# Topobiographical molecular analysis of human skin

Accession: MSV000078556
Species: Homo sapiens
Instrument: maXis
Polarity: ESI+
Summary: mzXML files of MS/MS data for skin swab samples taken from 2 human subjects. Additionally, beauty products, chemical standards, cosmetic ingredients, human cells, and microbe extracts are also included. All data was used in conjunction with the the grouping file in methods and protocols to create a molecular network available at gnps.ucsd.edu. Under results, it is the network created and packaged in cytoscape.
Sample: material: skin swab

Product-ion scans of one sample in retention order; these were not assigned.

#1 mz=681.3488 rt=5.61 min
| m/z | rel. int. |
|---|---|
| 123.1207 | 13 |
| 133.0661 | 30 |
| 135.0801 | 24 |
| 145.1050 | 15 |
| 173.0955 | 30 |
| 174.1014 | 14 |
| 191.1054 | 52 |
| 227.1258 | 13 |
| 337.1037 | 61 |
| 338.1105 | 29 |
| 338.2403 | 16 |
| 341.1630 | 16 |
| 342.1774 | 13 |
| 365.1356 | 100 |
| 366.1335 | 30 |
| 664.3401 | 15 |
| 679.3598 | 22 |
| 681.3502 | 50 |

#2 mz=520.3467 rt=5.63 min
| m/z | rel. int. |
|---|---|
| 95.0903 | 5 |
| 104.1078 | 11 |
| 105.0343 | 4 |
| 116.9804 | 4 |
| 123.0943 | 6 |
| 125.0006 | 8 |
| 133.0645 | 4 |
| 163.0755 | 8 |
| 184.0732 | 31 |
| 222.1170 | 5 |
| 225.1496 | 4 |
| 252.1388 | 5 |
| 347.1432 | 4 |
| 449.3044 | 5 |
| 469.3555 | 4 |
| 502.3263 | 9 |
| 518.2887 | 6 |
| 520.3404 | 100 |

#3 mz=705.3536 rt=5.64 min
| m/z | rel. int. |
|---|---|
| 93.0707 | 5 |
| 174.1310 | 5 |
| 294.1774 | 4 |
| 337.1128 | 5 |
| 341.1830 | 5 |
| 365.1359 | 16 |
| 370.2756 | 4 |
| 391.2406 | 5 |
| 393.1637 | 5 |
| 395.2811 | 6 |
| 447.1284 | 5 |
| 476.1984 | 6 |
| 515.1866 | 9 |
| 650.3808 | 5 |
| 666.3661 | 6 |
| 667.3574 | 8 |
| 677.3758 | 5 |
| 705.3441 | 100 |

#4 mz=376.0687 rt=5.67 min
| m/z | rel. int. |
|---|---|
| 119.0603 | 6 |
| 141.0920 | 5 |
| 142.0785 | 5 |
| 149.0632 | 5 |
| 173.1301 | 5 |
| 189.0041 | 6 |
| 191.1833 | 5 |
| 223.1256 | 6 |
| 238.0497 | 5 |
| 245.0639 | 6 |
| 275.1932 | 5 |
| 306.1533 | 5 |
| 313.0447 | 6 |
| 334.2083 | 6 |
| 352.8488 | 7 |
| 357.0778 | 6 |
| 365.2122 | 6 |
| 376.0642 | 100 |

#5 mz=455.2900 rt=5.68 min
| m/z | rel. int. |
|---|---|
| 123.1163 | 44 |
| 136.0487 | 44 |
| 179.1778 | 44 |
| 213.1309 | 42 |
| 266.1134 | 100 |
| 277.0035 | 42 |
| 279.1851 | 46 |
| 294.1840 | 52 |
| 308.1463 | 48 |
| 308.1882 | 52 |
| 331.6978 | 52 |
| 333.0389 | 46 |
| 372.1062 | 48 |
| 389.1487 | 44 |
| 437.3387 | 46 |
| 438.1684 | 52 |
| 438.2766 | 44 |
| 453.2557 | 44 |

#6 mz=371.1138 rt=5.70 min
| m/z | rel. int. |
|---|---|
| 91.0545 | 13 |
| 106.0659 | 14 |
| 111.0286 | 7 |
| 119.0777 | 7 |
| 132.0814 | 7 |
| 134.0986 | 9 |
| 137.0943 | 8 |
| 149.0587 | 7 |
| 155.0160 | 100 |
| 155.1031 | 7 |
| 156.0187 | 15 |
| 182.0620 | 25 |
| 198.0553 | 7 |
| 344.6731 | 7 |
| 354.0833 | 61 |
| 355.0882 | 12 |
| 356.0713 | 18 |
| 371.1084 | 11 |

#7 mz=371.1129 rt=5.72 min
| m/z | rel. int. |
|---|---|
| 91.0547 | 26 |
| 106.0649 | 7 |
| 134.0950 | 13 |
| 149.0511 | 8 |
| 155.0166 | 100 |
| 155.0621 | 7 |
| 156.0192 | 18 |
| 163.0704 | 12 |
| 182.0628 | 46 |
| 198.0542 | 18 |
| 262.0218 | 12 |
| 266.1623 | 7 |
| 277.2145 | 9 |
| 293.1483 | 8 |
| 351.2559 | 8 |
| 354.0843 | 84 |
| 355.0912 | 15 |
| 356.0785 | 10 |

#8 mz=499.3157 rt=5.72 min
| m/z | rel. int. |
|---|---|
| 99.0264 | 9 |
| 107.0859 | 10 |
| 109.1013 | 8 |
| 125.0586 | 8 |
| 243.1039 | 8 |
| 243.1504 | 10 |
| 252.1307 | 13 |
| 258.1439 | 11 |
| 266.1092 | 10 |
| 266.1526 | 8 |
| 296.1960 | 8 |
| 322.1610 | 8 |
| 344.6989 | 8 |
| 354.2020 | 8 |
| 356.1616 | 11 |
| 363.1861 | 8 |
| 424.2843 | 9 |
| 499.3085 | 100 |

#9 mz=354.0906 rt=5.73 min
| m/z | rel. int. |
|---|---|
| 91.0540 | 15 |
| 105.0731 | 8 |
| 106.0629 | 12 |
| 110.0983 | 7 |
| 111.1187 | 7 |
| 113.0720 | 8 |
| 147.0866 | 7 |
| 152.0221 | 9 |
| 154.0328 | 8 |
| 155.0162 | 100 |
| 156.0229 | 18 |
| 182.0643 | 21 |
| 279.1851 | 7 |
| 297.2969 | 7 |
| 303.1827 | 7 |
| 309.2467 | 7 |
| 331.2986 | 9 |
| 352.2184 | 8 |

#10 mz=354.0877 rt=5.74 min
| m/z | rel. int. |
|---|---|
| 91.0553 | 16 |
| 106.0645 | 7 |
| 136.0278 | 4 |
| 153.0928 | 4 |
| 154.0340 | 8 |
| 155.0165 | 100 |
| 156.0190 | 13 |
| 157.0121 | 13 |
| 163.0729 | 4 |
| 182.0633 | 10 |
| 184.0600 | 4 |
| 221.2319 | 5 |
| 262.0235 | 5 |
| 352.2211 | 4 |
| 354.0835 | 6 |

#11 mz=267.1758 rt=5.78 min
| m/z | rel. int. |
|---|---|
| 98.9849 | 100 |
| 135.1204 | 7 |
| 151.1091 | 7 |
| 155.0476 | 18 |
| 173.0568 | 10 |
| 192.0226 | 9 |
| 195.9602 | 14 |
| 201.0303 | 9 |
| 201.0752 | 9 |
| 204.0264 | 8 |
| 210.0310 | 10 |
| 212.9644 | 8 |
| 213.0409 | 9 |
| 219.0373 | 30 |
| 225.1794 | 8 |
| 228.0448 | 16 |
| 231.0446 | 17 |
| 240.0477 | 9 |

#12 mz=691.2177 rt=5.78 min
| m/z | rel. int. |
|---|---|
| 163.0748 | 9 |
| 233.0347 | 6 |
| 325.0114 | 5 |
| 325.0739 | 8 |
| 326.0660 | 6 |
| 327.0835 | 9 |
| 328.0904 | 7 |
| 365.0326 | 48 |
| 365.1362 | 100 |
| 365.2737 | 8 |
| 366.1411 | 29 |
| 368.7083 | 6 |
| 431.0010 | 6 |
| 434.0331 | 5 |
| 449.9281 | 6 |
| 525.0972 | 19 |
| 525.5855 | 14 |
| 526.0952 | 9 |
